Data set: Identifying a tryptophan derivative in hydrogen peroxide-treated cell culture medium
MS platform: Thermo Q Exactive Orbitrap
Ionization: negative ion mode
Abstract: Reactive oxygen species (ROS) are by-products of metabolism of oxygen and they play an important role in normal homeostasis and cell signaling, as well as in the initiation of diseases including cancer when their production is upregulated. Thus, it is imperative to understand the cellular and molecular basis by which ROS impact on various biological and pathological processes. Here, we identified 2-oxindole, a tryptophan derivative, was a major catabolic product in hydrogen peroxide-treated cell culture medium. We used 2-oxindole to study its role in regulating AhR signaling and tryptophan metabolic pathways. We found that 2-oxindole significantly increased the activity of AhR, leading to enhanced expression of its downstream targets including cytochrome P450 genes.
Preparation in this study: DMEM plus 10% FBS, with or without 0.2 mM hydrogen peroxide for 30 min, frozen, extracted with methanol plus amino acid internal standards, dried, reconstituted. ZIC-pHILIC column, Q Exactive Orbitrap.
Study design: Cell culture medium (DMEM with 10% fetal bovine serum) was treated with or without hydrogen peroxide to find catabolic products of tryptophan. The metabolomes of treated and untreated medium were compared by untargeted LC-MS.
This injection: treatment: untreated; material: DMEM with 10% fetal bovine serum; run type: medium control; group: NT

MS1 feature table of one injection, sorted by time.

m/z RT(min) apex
153.0533 8.04 8.4e4
156.0525 8.04 7.9e4
94.9629 8.04 7.4e4
239.0592 8.04 6.7e4
74.0236 8.04 4.9e4
319.0769 8.04 3.5e4
153.0596 8.04 2.9e4
148.0102 8.04 2.8e4
374.1160 8.04 2.6e4
186.1128 8.04 2.6e4
117.0313 8.04 2.4e4
325.0907 8.06 4.1e4
171.0668 8.08 9.0e4
377.0483 8.08 5.7e4
91.0389 8.08 5.4e4
116.0495 8.08 4.0e4
397.9889 8.08 3.0e4
399.9865 8.08 2.7e4
137.0346 8.11 2.4e5
225.0642 8.11 2.0e5
103.9979 8.11 6.7e4
321.0081 8.11 3.3e4
182.0564 8.11 3.0e4
323.0082 8.11 2.6e4
259.1300 8.11 2.3e4
94.9965 8.13 7.5e4
265.0571 8.13 4.8e4
171.0655 8.19 1.8e5
124.9903 8.19 1.1e5
127.0754 8.19 4.5e4
94.9626 8.23 7.7e4
215.8373 8.28 7.0e4
91.0389 8.28 4.7e4
283.0784 8.30 1.4e5
217.8355 8.30 3.0e4
89.0389 8.30 2.7e4
189.0775 8.32 1.0e5
94.9625 8.32 7.8e4
106.0200 8.32 7.6e4
184.0623 8.32 4.5e4
